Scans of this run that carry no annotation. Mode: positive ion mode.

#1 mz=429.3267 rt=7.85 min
"MZ","Int."
"149.0927","999"
"151.0719","900"
"191.1022","483"
"177.0868","350"
"205.1175","266"
"95.0832","195"
"81.0678","185"
"429.3228","172"
"135.0775","97"
"67.0528","78"
"123.0775","70"
"401.2946","65"
"121.0981","64"
"69.0684","54"
"93.0680","54"
"123.1138","50"
"83.0837","49"
"165.0862","46"
"297.9251","42"
"163.1085","41"
"109.0986","40"
"131.0839","38"
"161.0924","36"
"95.9657","36"
"130.0756","35"
"319.7695","34"
"55.0531","32"
"101.8838","32"
"57.0688","29"
"90.8780","28"

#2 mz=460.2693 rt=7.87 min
"MZ","Int."
"417.2269","999"
"460.2695","548"
"176.9883","194"
"399.2189","107"
"119.0830","97"
"165.0880","89"
"390.7257","79"
"280.3230","77"
"296.8333","71"
"125.0771","68"
"329.3740","67"
"149.9150","65"
"120.9628","63"

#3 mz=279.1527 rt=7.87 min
"MZ","Int."
"149.0199","999"
"219.0518","465"
"201.0417","329"
"57.0687","59"
"173.0473","53"
"121.0254","39"

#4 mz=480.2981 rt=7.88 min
"MZ","Int."
"104.1046","999"
"86.0944","830"
"124.9970","553"
"184.0690","389"
"60.0795","183"
"181.0218","124"
"71.0713","99"
"240.0936","75"
"98.9818","70"
"339.2818","50"
"69.0683","25"
"57.0325","24"
"55.0532","22"
"56.0485","20"

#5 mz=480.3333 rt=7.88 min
"MZ","Int."
"480.3333","999"
"104.1045","807"
"86.0944","652"
"124.9969","432"
"184.0690","283"
"181.0218","119"
"60.0796","118"
"71.0713","79"
"240.0936","76"
"98.9817","69"
"339.2809","57"
"69.0682","28"
"57.0325","21"
"55.0532","17"
"56.0485","17"
"58.0639","17"

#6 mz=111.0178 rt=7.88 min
"MZ","Int."
"88.0022","999"
"97.0072","384"
"70.0635","257"
"87.0021","95"
"83.0584","57"
"93.0423","46"
"98.0052","36"

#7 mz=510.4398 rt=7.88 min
"MZ","Int."
"149.0926","999"
"184.0692","497"
"429.3609","159"
"86.0944","151"
"411.3534","111"
"124.9964","107"
"81.0679","76"
"60.0795","66"
"151.0717","53"
"433.3517","49"
"74.0295","45"

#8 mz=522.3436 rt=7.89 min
"MZ","Int."
"104.1045","999"
"184.0690","859"
"86.0943","549"
"522.3450","416"
"124.9970","263"
"60.0795","153"
"504.3300","99"
"71.0714","59"
"67.0528","58"
"483.4811","55"
"337.6748","54"
"62.0077","49"
"67.0564","42"

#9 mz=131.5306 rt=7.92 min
"MZ","Int."
"88.0022","999"
"86.0944","710"
"97.0073","514"
"115.9613","145"
"87.0020","60"
"116.9691","59"
"78.9970","46"
"89.1131","31"
"88.1102","25"
"69.0683","24"

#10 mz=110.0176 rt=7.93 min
"MZ","Int."
"87.0020","999"
"77.9968","211"
"96.0071","82"
"90.9452","31"
"82.0632","24"
"72.9355","23"

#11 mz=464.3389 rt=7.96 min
"MZ","Int."
"151.0718","999"
"464.3455","371"
"446.3322","223"
"150.0640","178"
"191.1024","178"
"428.3183","159"
"292.2926","112"
"95.0835","86"
"388.2869","76"
"122.0699","72"
"123.0777","67"
"152.0798","67"
"310.3007","64"
"67.0527","48"
"81.0678","46"
"107.0464","41"
"84.0788","38"
"164.0793","37"
"177.0866","33"
"135.0775","33"
"165.0871","32"
"69.0682","31"
"55.0531","30"
"70.0635","25"
"205.1169","23"
"416.3189","23"
"93.0677","22"

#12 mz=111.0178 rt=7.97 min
"MZ","Int."
"88.0022","999"
"97.0073","525"
"70.0636","436"
"83.0584","140"
"93.0426","131"
"87.0021","88"
"106.0121","53"
"84.9440","53"
"99.1224","49"

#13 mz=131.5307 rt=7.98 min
"MZ","Int."
"86.0944","999"
"88.0022","930"
"97.0072","480"
"115.9616","136"
"116.9691","76"
"78.9970","57"
"69.0684","41"
"87.0022","38"
"89.1133","31"
"72.0793","28"
"94.0020","23"
"111.0176","22"
"115.1206","21"

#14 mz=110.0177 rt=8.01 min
"MZ","Int."
"87.0020","999"
"77.9970","155"
"96.0070","76"

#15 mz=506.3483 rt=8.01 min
"MZ","Int."
"506.3478","999"
"104.1046","853"
"86.0944","746"
"124.9971","446"
"184.0690","390"
"60.0796","161"
"181.0220","113"
"71.0712","99"
"240.0932","78"
"83.0833","71"
"457.1318","57"
"364.8096","55"
"345.4101","48"
"380.2308","47"
"95.0835","47"
"75.8797","44"

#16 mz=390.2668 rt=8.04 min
"MZ","Int."
"165.0871","999"
"390.2667","819"
"164.0794","308"
"372.2565","135"
"121.0622","119"
"136.0851","116"
"137.0929","106"
"137.0565","98"
"344.2631","88"
"177.0876","77"
"205.1163","59"
"109.0986","53"
"166.0910","37"
"135.0775","36"
"55.0532","31"
"81.0679","31"
"69.0684","28"
"149.0926","28"
"95.0832","24"
"67.0525","23"
"136.0487","22"
"138.0647","20"

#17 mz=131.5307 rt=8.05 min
"MZ","Int."
"88.0022","999"
"86.0944","845"
"97.0073","498"
"115.9615","139"
"116.9690","59"
"87.0020","55"
"78.9970","54"
"72.0791","43"
"69.0682","33"
"89.1132","29"

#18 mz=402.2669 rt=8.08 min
"MZ","Int."
"151.0720","999"
"402.2670","752"
"150.0643","180"
"191.1024","160"
"123.0779","81"
"95.0836","79"
"384.2569","72"
"122.0698","67"
"189.0869","58"
"107.0465","45"
"152.0795","36"
"67.0529","34"
"81.0681","30"
"135.0776","30"
"164.0788","30"
"107.0833","24"
"135.1141","23"
"109.0984","21"
"138.0645","21"
"163.1087","20"

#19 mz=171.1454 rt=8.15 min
"MZ","Int."
"171.1451","999"
"72.0427","945"
"89.0687","878"
"83.0835","294"
"55.0532","206"
"125.8845","25"
"50.9812","24"
"79.9943","22"

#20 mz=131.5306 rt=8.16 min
"MZ","Int."
"86.0944","999"
"88.0022","961"
"97.0074","436"
"115.9613","144"
"78.9970","74"
"87.0019","50"
"69.0685","44"
"89.1133","34"
"116.9693","31"
"72.0793","28"
"106.0124","26"
"125.0832","26"
"88.1104","23"
"75.0982","22"

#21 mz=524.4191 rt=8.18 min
"MZ","Int."
"184.0689","999"
"165.0871","406"
"86.0943","389"
"124.9967","170"
"443.3425","136"
"149.0922","87"
"387.2793","83"
"81.0680","74"
"95.0833","70"
"205.1181","61"
"60.0796","50"
"493.3798","45"
"194.8621","44"
"52.0708","37"
"61.8956","30"

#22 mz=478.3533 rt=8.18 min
"MZ","Int."
"165.0872","999"
"478.3543","327"
"164.0794","256"
"460.3431","193"
"442.3342","98"
"136.0852","98"
"137.0930","92"
"205.1177","80"
"121.0621","62"
"166.0907","62"
"402.2992","36"
"81.0679","33"
"109.0986","32"
"95.0833","29"
"67.0527","29"
"149.0924","27"
"177.0859","22"
"430.3328","22"
"122.0696","22"
"93.0677","22"

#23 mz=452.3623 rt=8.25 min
"MZ","Int."
"137.0565","999"
"417.3269","165"
"177.0868","100"
"95.0834","67"
"81.0679","65"
"109.0623","64"
"191.1021","64"
"109.0987","44"
"69.0685","43"
"399.3156","34"
"138.8180","29"
"164.9285","28"
"53.0262","23"

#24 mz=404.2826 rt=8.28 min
"MZ","Int."
"151.0718","999"
"404.2822","705"
"150.0640","187"
"191.1022","141"
"386.2716","134"
"123.0776","93"
"152.0798","83"
"122.0698","78"
"95.0833","63"
"135.0776","47"
"187.1070","46"
"189.0866","41"
"164.0796","37"
"107.0467","37"
"173.0921","34"
"177.0867","30"
"105.0673","29"
"175.0712","26"
"121.0619","26"
"138.0645","23"
"67.0527","22"

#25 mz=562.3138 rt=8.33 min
"MZ","Int."
"104.1046","999"
"503.2410","275"
"86.0943","240"
"562.3124","198"
"60.0795","43"
"80.9826","22"

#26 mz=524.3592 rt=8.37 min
"MZ","Int."
"104.1046","999"
"184.0690","882"
"86.0944","501"
"524.3585","399"
"124.9970","273"
"60.0796","154"
"506.3497","66"
"71.0714","57"
"57.0687","36"
"341.2965","32"
"98.9820","24"
"81.0680","23"

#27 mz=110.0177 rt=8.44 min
"MZ","Int."
"87.0020","999"
"77.9969","155"
"96.0072","79"
"92.1265","34"
"71.0644","33"

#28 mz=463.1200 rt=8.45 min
"MZ","Int."
"225.0376","999"
"299.0547","848"
"223.0584","490"
"73.0450","315"
"91.0553","233"
"167.0518","192"
"283.0235","173"
"355.0618","168"
"297.0752","144"
"266.9928","131"
"285.0026","118"
"227.0164","109"
"281.0447","76"
"209.0067","64"
"207.0277","42"
"149.0417","41"
"268.9708","37"
"411.1221","26"
"367.2901","22"
"151.0727","20"
"169.0312","20"

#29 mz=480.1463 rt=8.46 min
"MZ","Int."
"225.0376","999"
"299.0548","763"
"223.0583","624"
"297.0753","275"
"73.0451","216"
"167.0515","186"
"91.0554","156"
"355.0614","154"
"283.0234","149"
"227.0168","121"
"266.9920","112"
"371.0913","96"
"285.0037","89"
"281.0443","64"
"149.0415","48"
"359.0191","38"
"209.0067","38"
"268.9717","34"
"179.0660","30"
"207.0269","26"
"169.0299","21"
"429.0753","21"

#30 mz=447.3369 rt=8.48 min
"MZ","Int."
"151.0718","999"
"191.1023","367"
"177.0868","242"
"205.1173","194"
"167.0663","131"
"95.0833","119"
"123.0774","83"
"81.0681","82"
"429.3246","73"
"135.0772","72"
"69.0682","65"
"430.3337","63"
"67.0526","63"
"109.0986","48"
"55.0533","42"
"149.0928","36"
"93.0676","34"
"79.0523","31"
"165.0871","28"
"411.3187","27"
"173.0927","25"
"111.0412","24"
"418.3282","23"
"123.1137","22"
"121.0981","22"
"163.0723","22"
"187.1075","21"
"243.9303","21"
"335.1990","21"
"175.1082","20"
"344.3326","20"

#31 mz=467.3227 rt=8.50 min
"MZ","Int."
"151.0718","999"
"152.0752","214"
"294.3085","169"
"467.3214","166"
"295.3114","164"
"312.3178","88"
"84.0788","77"
"449.3123","77"
"95.0834","72"
"123.0775","68"
"313.3209","60"
"448.3109","46"
"55.0532","45"
"432.3443","38"
"431.3412","33"
"67.0528","32"
"56.0484","31"
"155.0066","30"
"69.0682","28"
"98.9817","27"
"81.0680","26"
"57.0688","26"

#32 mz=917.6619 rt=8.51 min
"MZ","Int."
"470.3250","999"
"321.2689","355"
"917.6549","224"
"878.3211","75"
"457.1799","73"
"637.4740","68"
"183.8148","56"

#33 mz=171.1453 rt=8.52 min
"MZ","Int."
"171.1452","999"
"72.0427","903"
"89.0688","850"
"83.0835","285"
"55.0532","199"
"100.1095","74"
"149.1829","28"
"73.0755","23"

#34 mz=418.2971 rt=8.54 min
"MZ","Int."
"165.0872","999"
"418.2975","656"
"164.0793","295"
"136.0848","98"
"400.2853","92"
"121.0620","79"
"137.0930","73"
"205.1177","69"
"166.0906","43"
"109.0985","37"
"95.0835","28"
"372.2942","28"
"149.0925","27"
"81.0680","26"
"203.1026","26"
"107.0828","22"
"191.1028","21"
"57.0688","20"

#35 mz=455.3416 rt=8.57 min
"MZ","Int."
"455.3406","999"
"107.0831","143"
"109.0987","135"
"81.0680","124"
"69.0681","120"
"315.2261","120"
"95.0832","98"
"315.1900","88"
"289.1730","71"
"147.0776","70"
"83.0835","68"
"97.0989","61"
"105.0675","57"
"91.0525","57"
"55.0532","57"
"175.0701","53"
"121.0619","49"
"437.3303","47"
"308.0768","46"
"67.0527","46"
"149.0567","45"
"115.8680","44"

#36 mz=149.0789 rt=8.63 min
"MZ","Int."
"67.0275","999"
"108.0662","98"
"121.0256","69"
"68.0479","65"
"149.0786","64"
"107.0579","60"
"129.9582","54"
"103.0927","52"
"122.0680","46"
"105.0671","45"
"75.9681","38"
"65.0374","38"

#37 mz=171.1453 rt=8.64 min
"MZ","Int."
"171.1451","999"
"72.0427","962"
"89.0688","835"
"83.0835","279"
"55.0532","170"
"100.1097","87"
"113.1046","66"
"154.1305","52"
"111.0895","45"
"161.0704","34"
"116.8490","32"
"92.1096","30"

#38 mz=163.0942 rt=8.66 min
"MZ","Int."
"54.0328","999"
"122.0685","739"
"81.0428","738"
"82.0506","711"
"163.0942","330"
"123.0764","207"
"95.0582","188"
"136.0838","81"
"126.9203","55"
"59.9881","43"

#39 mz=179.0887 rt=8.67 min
"MZ","Int."
"137.0790","999"
"95.0581","574"
"68.0480","218"
"179.0881","132"
"110.0688","83"
"96.0529","54"
"164.0356","52"
"124.0851","51"
"73.0268","49"
"96.9343","46"
"63.9489","42"
"69.0433","40"
"87.9708","40"

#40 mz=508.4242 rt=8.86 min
"MZ","Int."
"427.3465","999"
"165.0871","770"
"69.0683","184"
"83.0835","84"
"205.1177","84"
"81.0679","59"
"149.0925","56"
"97.0989","46"
"55.0532","44"
"177.0871","43"
"191.1019","39"
"57.0687","39"
"163.1076","39"
"345.2720","33"
"203.1021","29"
"95.0833","28"
"71.0837","27"
"109.0985","24"
"445.3578","23"
"137.0931","23"
"175.1074","21"

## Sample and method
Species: Mus musculus
Mass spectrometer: Q Exactive
Title: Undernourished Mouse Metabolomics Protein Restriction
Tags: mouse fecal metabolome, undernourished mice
